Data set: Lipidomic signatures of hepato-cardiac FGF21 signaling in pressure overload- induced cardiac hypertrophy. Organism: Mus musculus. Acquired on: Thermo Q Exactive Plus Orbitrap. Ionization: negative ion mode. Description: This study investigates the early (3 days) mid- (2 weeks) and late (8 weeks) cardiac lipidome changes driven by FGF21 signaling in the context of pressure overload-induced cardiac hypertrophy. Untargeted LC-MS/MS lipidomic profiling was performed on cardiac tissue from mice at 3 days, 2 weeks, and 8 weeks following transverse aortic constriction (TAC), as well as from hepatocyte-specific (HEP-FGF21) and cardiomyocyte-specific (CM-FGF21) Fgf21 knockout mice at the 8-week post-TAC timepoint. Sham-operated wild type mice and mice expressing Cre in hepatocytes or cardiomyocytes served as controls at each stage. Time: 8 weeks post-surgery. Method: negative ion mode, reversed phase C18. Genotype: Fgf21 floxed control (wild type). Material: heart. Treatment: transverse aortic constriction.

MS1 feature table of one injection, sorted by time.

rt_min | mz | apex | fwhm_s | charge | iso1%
6.20 | 158.0810 | 3.9e5 | 9 | 1 | 10
6.20 | 177.8588 | 3.3e5 | 9 | - | -
6.20 | 178.8576 | 3.2e5 | 11 | - | -
6.20 | 179.8590 | 2.0e5 | 9 | - | -
6.20 | 992.4609 | 1.3e5 | 5 | 1 | 94
6.20 | 207.8777 | 8.9e4 | 11 | - | -
6.20 | 1012.4105 | 7.5e4 | 6 | - | -
6.20 | 279.1636 | 6.8e4 | 19 | - | -
6.20 | 339.0083 | 6.5e4 | 18 | - | -
6.20 | 845.5981 | 6.4e4 | 18 | - | -
6.20 | 211.8461 | 6.4e4 | 7 | - | -
6.20 | 485.0249 | 6.2e4 | 18 | - | -
6.20 | 822.5301 | 5.9e4 | 9 | - | -
6.20 | 487.0207 | 5.7e4 | 19 | - | -
6.21 | 174.8598 | 2.7e5 | 10 | - | -
6.21 | 759.5188 | 2.1e5 | 10 | - | -
6.21 | 176.8582 | 1.6e5 | 9 | - | -
6.21 | 311.1637 | 1.4e5 | 9 | - | -
6.21 | 214.8507 | 1.1e5 | 10 | - | -
6.21 | 150.8882 | 1.0e5 | 7 | - | -
6.21 | 258.9008 | 1.0e5 | 9 | - | -
6.21 | 814.5406 | 7.3e4 | 9 | - | -
6.21 | 363.0295 | 7.0e4 | 5 | - | -
6.21 | 832.4237 | 6.5e4 | 4 | - | -
6.21 | 593.0434 | 6.4e4 | 12 | - | -
6.21 | 293.1796 | 6.3e4 | 11 | - | -
6.21 | 659.5141 | 6.0e4 | 6 | - | -
6.21 | 609.0385 | 5.9e4 | 17 | - | -
6.22 | 210.8478 | 1.8e5 | 5 | - | -
6.22 | 206.8499 | 1.7e5 | 9 | - | -
6.22 | 336.8562 | 1.5e5 | 10 | - | -
6.22 | 242.8232 | 1.3e5 | 9 | - | -
6.22 | 709.6469 | 1.2e5 | 21 | - | -
6.22 | 726.6458 | 9.4e4 | 19 | - | -
6.22 | 433.0119 | 8.0e4 | 20 | - | -
6.22 | 505.0115 | 6.8e4 | 16 | - | -
6.22 | 353.0247 | 6.5e4 | 19 | - | -
6.22 | 481.0128 | 5.9e4 | 18 | - | -
6.23 | 212.8486 | 2.6e5 | 10 | - | -
6.23 | 810.5665 | 2.1e5 | 7 | 1 | 56
6.23 | 182.8605 | 2.0e5 | 10 | - | -
6.23 | 179.8559 | 1.3e5 | 12 | - | -
6.23 | 211.8492 | 1.2e5 | 9 | - | -
6.23 | 381.0197 | 8.4e4 | 14 | - | -
6.23 | 330.8574 | 7.8e4 | 8 | - | -
6.23 | 327.1806 | 7.4e4 | 17 | - | -
6.23 | 338.8577 | 6.5e4 | 9 | - | -
6.25 | 791.7074 | 3.7e5 | 9 | 1 | 36
6.25 | 760.5222 | 1.4e5 | 8 | - | -
6.25 | 333.8565 | 9.9e4 | 10 | - | -
6.25 | 208.8483 | 8.5e4 | 8 | - | -
6.25 | 214.8457 | 8.2e4 | 10 | - | -
6.25 | 734.5050 | 7.7e4 | 8 | - | -
6.25 | 219.0045 | 6.9e4 | 18 | - | -
6.25 | 860.5449 | 6.5e4 | 5 | - | -
6.25 | 453.0185 | 5.8e4 | 9 | - | -
6.26 | 911.4380 | 3.6e5 | 14 | - | -
6.26 | 789.6957 | 2.5e5 | 13 | - | -
6.26 | 746.6149 | 2.0e5 | 19 | - | -
6.26 | 545.0254 | 7.2e4 | 20 | - | -
6.26 | 331.0228 | 6.3e4 | 9 | - | -
6.26 | 171.0188 | 6.2e4 | 18 | - | -
6.27 | 527.0349 | 6.7e4 | 16 | - | -
6.28 | 212.9972 | 9.1e4 | 20 | - | -
6.30 | 363.0091 | 5.8e4 | 15 | - | -
6.31 | 975.4897 | 1.0e5 | 4 | - | -
6.31 | 317.0067 | 8.7e4 | 9 | - | -
6.31 | 627.0286 | 7.0e4 | 20 | - | -
6.33 | 912.4397 | 2.3e5 | 13 | - | -
6.33 | 780.5183 | 1.6e5 | 10 | - | -
6.34 | 943.3935 | 3.2e5 | 9 | - | -
6.34 | 190.8870 | 2.9e5 | 5 | - | -
6.34 | 816.5327 | 1.8e5 | 5 | - | -
6.34 | 1063.4318 | 1.5e5 | 3 | - | -
6.34 | 843.5510 | 1.2e5 | 14 | - | -
6.35 | 150.8881 | 1.2e5 | 12 | - | -
6.35 | 205.0081 | 1.1e5 | 7 | - | -
6.36 | 879.4319 | 2.3e5 | 10 | - | -
6.36 | 861.4425 | 2.0e5 | 7 | - | -
6.36 | 235.0027 | 1.3e5 | 8 | - | -
6.36 | 381.0196 | 1.1e5 | 7 | - | -
6.37 | 806.5350 | 2.4e5 | 10 | - | -
6.37 | 830.4961 | 1.5e5 | 14 | - | -
6.37 | 206.8498 | 1.3e5 | 15 | - | -
6.38 | 910.4389 | 1.6e5 | 12 | - | -
6.38 | 170.9897 | 1.3e5 | 10 | - | -
6.40 | 878.4291 | 3.6e5 | 8 | - | -
6.40 | 865.4406 | 3.2e5 | 8 | - | -
6.40 | 212.9970 | 1.0e5 | 23 | - | -
6.41 | 860.4392 | 2.8e5 | 10 | - | -
6.41 | 182.8604 | 2.0e5 | 9 | - | -
6.41 | 201.8580 | 1.2e5 | 4 | - | -
6.41 | 856.5886 | 1.1e5 | 7 | - | -
6.41 | 208.8481 | 1.1e5 | 3 | - | -
6.41 | 293.1785 | 6.5e4 | 9 | - | -
6.43 | 725.6417 | 2.3e5 | 11 | - | -
6.43 | 793.5580 | 1.8e5 | 8 | - | -
6.43 | 160.8849 | 1.2e5 | 7 | - | -
6.43 | 842.5480 | 9.7e4 | 7 | - | -
6.43 | 363.0289 | 9.2e4 | 7 | - | -
6.43 | 431.0161 | 8.1e4 | 19 | - | -
6.43 | 975.4899 | 6.5e4 | 4 | - | -
6.44 | 758.5133 | 2.6e5 | 10 | - | -
6.44 | 820.4233 | 1.2e5 | 4 | - | -
6.44 | 497.0247 | 8.5e4 | 8 | - | -
6.44 | 747.5664 | 8.0e4 | 3 | - | -
6.44 | 846.4388 | 7.2e4 | 3 | - | -
6.44 | 333.0185 | 6.4e4 | 8 | - | -
6.44 | 920.5649 | 6.0e4 | 3 | - | -
6.44 | 166.0861 | 6.0e4 | 6 | - | -
6.44 | 383.0152 | 5.8e4 | 4 | - | -
6.45 | 869.5662 | 1.1e5 | 5 | - | -
6.45 | 221.1291 | 9.6e4 | 11 | - | -
6.45 | 1001.5065 | 9.3e4 | 6 | - | -
6.45 | 242.9054 | 6.8e4 | 8 | - | -
6.46 | 233.0038 | 9.0e4 | 45 | - | -
6.46 | 291.0074 | 8.1e4 | 4 | - | -
6.46 | 259.0006 | 6.9e4 | 8 | - | -
6.46 | 207.8776 | 5.9e4 | 6 | - | -
6.48 | 180.8583 | 3.9e5 | 11 | - | -
6.48 | 178.8576 | 2.7e5 | 11 | - | -
6.48 | 218.9877 | 1.1e5 | 11 | - | -
6.48 | 214.8506 | 1.1e5 | 11 | - | -
6.48 | 246.8234 | 1.1e5 | 11 | - | -
6.48 | 283.0010 | 7.5e4 | 7 | - | -
6.48 | 513.0191 | 6.8e4 | 17 | - | -
6.48 | 327.2332 | 6.6e4 | 9 | - | -
6.48 | 437.0235 | 6.1e4 | 10 | - | -
6.51 | 937.4537 | 3.8e5 | 9 | 1 | 48
6.51 | 212.8485 | 2.0e5 | 12 | - | -
6.51 | 580.4948 | 1.9e5 | 6 | 1 | 38
6.51 | 210.8478 | 1.7e5 | 8 | - | -
6.51 | 179.8589 | 1.5e5 | 18 | - | -
6.51 | 936.4547 | 1.4e5 | 14 | - | -
6.51 | 244.8228 | 1.2e5 | 4 | - | -
6.51 | 182.8555 | 1.2e5 | 16 | - | -
6.51 | 325.1802 | 9.7e4 | 8 | - | -
6.51 | 336.8560 | 9.4e4 | 7 | - | -
6.51 | 323.0137 | 8.4e4 | 8 | - | -
6.51 | 819.5373 | 7.5e4 | 7 | - | -
6.51 | 159.0551 | 7.1e4 | 7 | - | -
6.51 | 234.9995 | 5.8e4 | 6 | - | -
6.52 | 904.4441 | 3.5e5 | 8 | 1 | 59
6.52 | 176.8581 | 1.3e5 | 11 | - | -
6.52 | 180.8547 | 1.3e5 | 9 | - | -
6.52 | 225.1239 | 1.2e5 | 75 | - | -
6.52 | 219.1132 | 1.1e5 | 8 | - | -
6.52 | 179.8558 | 1.0e5 | 18 | - | -
6.52 | 709.6468 | 9.9e4 | 11 | - | -
6.52 | 447.0275 | 9.2e4 | 12 | - | -
6.52 | 235.0029 | 8.6e4 | 6 | - | -
6.52 | 242.8231 | 7.8e4 | 7 | - | -
6.52 | 557.0252 | 6.7e4 | 17 | - | -
6.52 | 365.0247 | 6.5e4 | 7 | - | -
6.54 | 886.4549 | 1.8e5 | 7 | 1 | 81
6.54 | 744.5636 | 1.7e5 | 6 | - | -
6.54 | 856.5111 | 1.3e5 | 7 | 1 | 71
6.54 | 267.0097 | 1.1e5 | 24 | - | -
6.54 | 537.0382 | 7.7e4 | 9 | - | -
6.54 | 411.0288 | 6.4e4 | 7 | - | -
6.54 | 269.2122 | 6.0e4 | 10 | - | -
6.55 | 922.3996 | 2.3e5 | 6 | - | -
6.55 | 919.4003 | 1.7e5 | 5 | - | -
6.55 | 211.8492 | 1.1e5 | 12 | - | -
6.55 | 597.0554 | 7.5e4 | 8 | - | -
6.55 | 433.0122 | 7.1e4 | 12 | - | -
6.55 | 591.0475 | 6.4e4 | 13 | - | -
6.56 | 925.3992 | 3.5e5 | 9 | 1 | 40
6.56 | 906.5504 | 1.8e5 | 7 | 1 | 63
6.56 | 403.0220 | 1.1e5 | 24 | - | -
6.56 | 349.0131 | 8.6e4 | 13 | - | -
6.56 | 527.0346 | 7.4e4 | 15 | - | -
6.56 | 549.0374 | 7.2e4 | 13 | - | -
6.56 | 601.0304 | 7.0e4 | 9 | - | -
6.58 | 923.3988 | 2.7e5 | 5 | 1 | 74
6.58 | 948.5435 | 1.2e5 | 7 | - | -
6.58 | 317.0066 | 9.0e4 | 18 | - | -
6.58 | 742.6324 | 7.7e4 | 41 | - | -
6.58 | 469.0290 | 7.3e4 | 6 | - | -
6.59 | 774.5450 | 2.0e5 | 9 | - | -
6.59 | 611.0343 | 8.6e4 | 5 | - | -
6.59 | 921.3976 | 8.3e4 | 6 | - | -
6.59 | 192.9884 | 7.9e4 | 59 | - | -
6.59 | 269.0027 | 6.6e4 | 25 | - | -
6.59 | 173.0807 | 6.0e4 | 16 | - | -
6.60 | 792.5342 | 3.8e5 | 15 | 1 | 57
6.60 | 812.5363 | 2.0e5 | 13 | - | -
6.60 | 775.5486 | 1.6e5 | 6 | - | -
6.60 | 229.0088 | 7.6e4 | 46 | - | -
6.60 | 371.0151 | 7.5e4 | 18 | - | -
6.60 | 597.0188 | 6.8e4 | 36 | - | -
6.61 | 279.2329 | 1.5e5 | 9 | - | -
6.61 | 255.2328 | 1.4e5 | 5 | - | -
6.61 | 756.5189 | 1.3e5 | 8 | - | -
6.61 | 405.0173 | 9.9e4 | 11 | - | -
6.61 | 383.0155 | 8.6e4 | 29 | - | -
6.61 | 419.0329 | 8.4e4 | 6 | - | -
6.61 | 234.9995 | 8.3e4 | 21 | - | -
6.61 | 483.0455 | 7.9e4 | 9 | - | -
6.61 | 453.0183 | 7.2e4 | 12 | - | -
6.61 | 573.0190 | 7.2e4 | 10 | - | -
6.61 | 236.9952 | 6.9e4 | 33 | - | -
6.61 | 824.5365 | 6.8e4 | 4 | - | -
6.61 | 609.0180 | 6.3e4 | 8 | - | -
6.63 | 916.5384 | 2.8e5 | 9 | 1 | 76
6.63 | 160.9725 | 1.1e5 | 8 | - | -
6.63 | 521.0445 | 7.7e4 | 10 | - | -
6.63 | 309.1743 | 6.0e4 | 8 | - | -
6.64 | 819.5514 | 3.1e5 | 12 | 1 | 56
6.64 | 868.5354 | 2.9e5 | 9 | - | -
6.64 | 203.9401 | 2.3e5 | 22 | - | -
6.64 | 206.9416 | 2.1e5 | 28 | - | -
6.64 | 870.5474 | 1.1e5 | 12 | 1 | 63
6.64 | 230.9875 | 8.2e4 | 10 | - | -
6.64 | 487.0206 | 5.9e4 | 29 | - | -
6.66 | 198.9408 | 2.9e5 | 32 | - | -
6.66 | 951.4906 | 2.8e5 | 11 | 1 | 54
6.66 | 950.4915 | 1.7e5 | 12 | - | -
6.66 | 818.5348 | 1.6e5 | 20 | - | -
6.66 | 207.0045 | 9.0e4 | 22 | - | -
6.66 | 214.9930 | 8.8e4 | 29 | - | -
6.66 | 152.9955 | 8.6e4 | 6 | - | -
6.66 | 529.0307 | 8.4e4 | 37 | - | -
6.66 | 196.8779 | 8.3e4 | 8 | - | -
6.66 | 161.8882 | 7.5e4 | 26 | - | -
6.66 | 551.0335 | 6.1e4 | 22 | - | -
6.66 | 251.1400 | 6.0e4 | 7 | - | -
6.68 | 465.0181 | 9.4e4 | 29 | - | -
6.68 | 766.5389 | 8.9e4 | 8 | - | -
6.68 | 497.0242 | 8.3e4 | 6 | - | -
6.68 | 182.9864 | 8.0e4 | 22 | - | -
6.68 | 417.0171 | 7.4e4 | 10 | - | -
6.68 | 507.0282 | 6.6e4 | 25 | - | -
6.68 | 163.8884 | 6.1e4 | 24 | - | -
6.69 | 164.8879 | 1.2e5 | 30 | - | -
6.69 | 869.5381 | 1.2e5 | 15 | - | -
6.69 | 373.0114 | 9.5e4 | 8 | - | -
6.69 | 158.8891 | 6.8e4 | 22 | - | -
6.69 | 411.0463 | 6.5e4 | 7 | - | -
6.70 | 351.0089 | 1.1e5 | 31 | - | -
6.70 | 696.4978 | 1.0e5 | 6 | - | -
6.70 | 688.4928 | 9.4e4 | 7 | 1 | 51
6.70 | 176.8865 | 8.2e4 | 14 | - | -
6.70 | 449.0066 | 7.1e4 | 7 | - | -
6.70 | 537.0181 | 6.8e4 | 7 | - | -
6.70 | 535.0220 | 6.5e4 | 14 | - | -
6.70 | 653.0447 | 6.1e4 | 7 | - | -
6.70 | 443.0158 | 5.9e4 | 13 | - | -
6.72 | 579.0278 | 7.6e4 | 34 | - | -
6.72 | 369.0360 | 6.8e4 | 25 | - | -
6.72 | 447.0278 | 6.2e4 | 10 | - | -
6.73 | 158.8848 | 2.5e5 | 37 | - | -
6.73 | 708.4981 | 1.2e5 | 8 | 1 | 48
6.73 | 162.8871 | 8.1e4 | 32 | - | -
6.74 | 844.5959 | 1.5e5 | 78 | 1 | 26
6.74 | 233.9302 | 9.9e4 | 16 | - | -
6.74 | 874.5613 | 9.0e4 | 18 | - | -
6.74 | 241.0101 | 8.9e4 | 35 | - | -
6.74 | 204.9885 | 7.6e4 | 32 | - | -
6.74 | 224.9979 | 7.0e4 | 20 | - | -
6.74 | 593.0438 | 6.2e4 | 31 | - | -
6.74 | 577.0315 | 5.8e4 | 12 | - | -
6.76 | 429.0371 | 8.7e4 | 16 | - | -
6.76 | 259.0008 | 8.6e4 | 11 | - | -
6.76 | 399.0103 | 7.8e4 | 5 | - | -
6.76 | 381.0198 | 7.7e4 | 7 | - | -
6.76 | 543.0466 | 7.6e4 | 26 | - | -
6.76 | 479.0339 | 7.3e4 | 28 | - | -
6.76 | 589.0319 | 5.8e4 | 11 | - | -
6.76 | 467.0343 | 5.8e4 | 5 | - | -
6.77 | 234.9291 | 9.1e4 | 29 | - | -
6.77 | 822.5666 | 8.3e4 | 8 | 1 | 60
6.77 | 451.0391 | 7.2e4 | 37 | - | -
6.77 | 533.0426 | 7.0e4 | 28 | - | -
6.77 | 495.0289 | 6.7e4 | 24 | - | -
6.78 | 337.0296 | 8.4e4 | 30 | - | -
6.78 | 846.5699 | 7.6e4 | 12 | - | -
6.78 | 805.5038 | 6.4e4 | 7 | - | -
6.79 | 768.5559 | 2.4e5 | 7 | 1 | 45
6.79 | 948.4709 | 2.1e5 | 10 | 1 | 63
6.79 | 188.9970 | 1.0e5 | 36 | - | -
6.79 | 894.5509 | 9.6e4 | 13 | - | -
6.79 | 964.4662 | 8.0e4 | 7 | - | -
6.79 | 619.0416 | 7.9e4 | 10 | - | -
6.79 | 818.5498 | 7.5e4 | 8 | - | -
6.79 | 333.0184 | 7.1e4 | 32 | - | -
6.79 | 230.9879 | 6.8e4 | 10 | - | -
6.79 | 433.0119 | 6.5e4 | 12 | - | -
6.81 | 916.3893 | 2.0e5 | 5 | 1 | 50
6.81 | 942.5544 | 1.5e5 | 7 | - | -
6.81 | 913.3897 | 1.2e5 | 6 | - | -
6.81 | 212.9971 | 7.8e4 | 32 | - | -
6.81 | 289.0114 | 6.2e4 | 27 | - | -
6.82 | 845.5672 | 1.3e5 | 10 | - | -
6.82 | 914.3896 | 1.2e5 | 8 | 1 | 78
6.82 | 977.5065 | 1.2e5 | 12 | 1 | 77
6.82 | 976.5074 | 1.1e5 | 10 | - | -
6.82 | 854.4287 | 1.1e5 | 7 | - | -
6.83 | 797.5346 | 3.9e5 | 8 | 1 | 56
6.83 | 887.4375 | 2.6e5 | 8 | - | -
6.83 | 832.5886 | 1.2e5 | 9 | - | -
6.83 | 886.4392 | 1.0e5 | 8 | - | -
6.83 | 910.3902 | 1.0e5 | 6 | - | -
6.83 | 415.0214 | 9.0e4 | 40 | - | -
6.83 | 387.0269 | 8.4e4 | 19 | - | -
6.83 | 341.0041 | 8.4e4 | 29 | - | -
6.83 | 777.5487 | 7.8e4 | 17 | - | -
6.83 | 875.5645 | 7.7e4 | 9 | - | -
6.83 | 501.0361 | 7.5e4 | 10 | - | -
6.83 | 423.0083 | 7.0e4 | 30 | - | -
6.83 | 172.8886 | 6.5e4 | 30 | - | -
6.83 | 307.0022 | 6.2e4 | 15 | - | -
6.83 | 699.0667 | 6.1e4 | 4 | - | -
6.83 | 206.9878 | 5.9e4 | 43 | - | -
6.83 | 539.0346 | 5.9e4 | 17 | - | -
6.84 | 851.5654 | 2.6e5 | 18 | - | -
6.84 | 178.8576 | 1.5e5 | 11 | - | -
6.84 | 186.9978 | 1.1e5 | 28 | - | -
6.84 | 943.5568 | 9.0e4 | 12 | - | -
6.84 | 615.0463 | 8.1e4 | 8 | - | -
6.84 | 159.9776 | 7.9e4 | 55 | - | -
6.84 | 200.9971 | 7.4e4 | 30 | - | -
6.84 | 896.5640 | 7.2e4 | 10 | - | -
6.84 | 235.1448 | 6.4e4 | 16 | - | -
6.86 | 158.8918 | 3.5e5 | 41 | - | -
6.86 | 170.9863 | 1.1e5 | 78 | - | -
6.86 | 246.9997 | 9.6e4 | 78 | - | -
6.86 | 323.0136 | 9.0e4 | 27 | - | -
6.86 | 166.0861 | 8.1e4 | 28 | - | -
6.86 | 419.0331 | 8.1e4 | 18 | - | -
6.86 | 265.0105 | 8.1e4 | 29 | - | -
6.86 | 257.0050 | 6.7e4 | 26 | - | -
6.86 | 559.0412 | 6.4e4 | 27 | - | -
6.86 | 315.0075 | 6.0e4 | 19 | - | -
6.87 | 904.6076 | 7.5e4 | 9 | - | -
6.87 | 609.0381 | 6.7e4 | 47 | - | -
6.87 | 381.0200 | 6.4e4 | 11 | - | -
6.87 | 367.0038 | 6.2e4 | 9 | - | -
6.87 | 601.0309 | 6.1e4 | 29 | - | -
6.87 | 473.0049 | 5.9e4 | 9 | - | -
6.88 | 193.9257 | 9.2e4 | 35 | - | -
6.88 | 175.8876 | 8.6e4 | 33 | - | -
6.88 | 219.0043 | 7.1e4 | 26 | - | -
6.88 | 511.0397 | 6.7e4 | 25 | - | -
6.88 | 368.9996 | 6.5e4 | 25 | - | -
6.88 | 356.9994 | 6.5e4 | 19 | - | -
6.88 | 575.0527 | 6.1e4 | 22 | - | -
6.89 | 890.5929 | 1.7e5 | 8 | 1 | 53
6.89 | 273.0168 | 7.7e4 | 35 | - | -
6.89 | 279.0063 | 5.8e4 | 22 | - | -
6.91 | 291.0074 | 8.3e4 | 33 | - | -
6.91 | 342.8554 | 7.3e4 | 24 | - | -
6.92 | 763.6043 | 1.3e5 | 27 | - | -
6.92 | 824.5457 | 6.9e4 | 16 | - | -
6.92 | 371.0150 | 6.7e4 | 18 | - | -
6.92 | 365.0245 | 6.3e4 | 21 | - | -
6.92 | 264.9907 | 6.2e4 | 28 | - | -
6.94 | 792.5564 | 3.2e5 | 6 | 1 | 48
6.94 | 186.8870 | 2.3e5 | 18 | - | -
6.94 | 355.0202 | 1.1e5 | 26 | - | -
6.94 | 985.5123 | 6.5e4 | 9 | - | -
6.95 | 221.8781 | 1.2e5 | 29 | - | -
6.95 | 162.9977 | 6.7e4 | 40 | - | -
6.96 | 283.0012 | 1.0e5 | 31 | - | -
6.96 | 212.9101 | 7.9e4 | 17 | - | -
6.96 | 300.9918 | 6.0e4 | 24 | - | -
6.97 | 221.1289 | 1.4e5 | 30 | - | -
6.97 | 353.0246 | 7.5e4 | 29 | - | -
6.97 | 243.8991 | 7.3e4 | 9 | - | -
6.97 | 447.0275 | 7.1e4 | 15 | - | -
6.97 | 417.0170 | 6.9e4 | 13 | - | -
6.97 | 156.0653 | 6.7e4 | 22 | - | -
6.97 | 220.9836 | 6.4e4 | 16 | - | -
6.97 | 950.5594 | 6.1e4 | 8 | - | -
6.99 | 913.4539 | 3.5e5 | 10 | 1 | 47
6.99 | 178.8577 | 1.6e5 | 9 | - | -
6.99 | 844.5351 | 1.3e5 | 22 | - | -
6.99 | 912.4560 | 1.2e5 | 9 | - | -
6.99 | 279.1715 | 1.0e5 | 78 | - | -
6.99 | 338.8579 | 8.8e4 | 12 | - | -
6.99 | 832.5127 | 8.0e4 | 10 | - | -
6.99 | 339.0083 | 7.9e4 | 25 | - | -
6.99 | 437.0232 | 6.5e4 | 30 | - | -
6.99 | 743.5435 | 6.4e4 | 8 | - | -
6.99 | 591.0475 | 5.8e4 | 22 | - | -
7.01 | 864.4500 | 3.1e5 | 13 | 1 | 61
7.01 | 242.9055 | 2.4e5 | 12 | - | -
7.01 | 762.6012 | 2.1e5 | 22 | - | -
7.01 | 942.4052 | 8.9e4 | 16 | - | -
7.01 | 940.4069 | 8.7e4 | 6 | - | -
7.01 | 611.0340 | 8.2e4 | 27 | - | -
7.01 | 583.0398 | 7.4e4 | 21 | - | -
7.01 | 401.0059 | 6.9e4 | 18 | - | -
7.01 | 551.0335 | 6.5e4 | 7 | - | -
7.02 | 840.5767 | 2.6e5 | 9 | 1 | 50
7.02 | 207.8777 | 9.0e4 | 15 | - | -
7.02 | 675.0471 | 6.3e4 | 34 | - | -
7.04 | 199.8501 | 1.7e5 | 10 | - | -
7.04 | 243.9057 | 8.6e4 | 11 | - | -
7.04 | 230.9880 | 6.7e4 | 26 | - | -
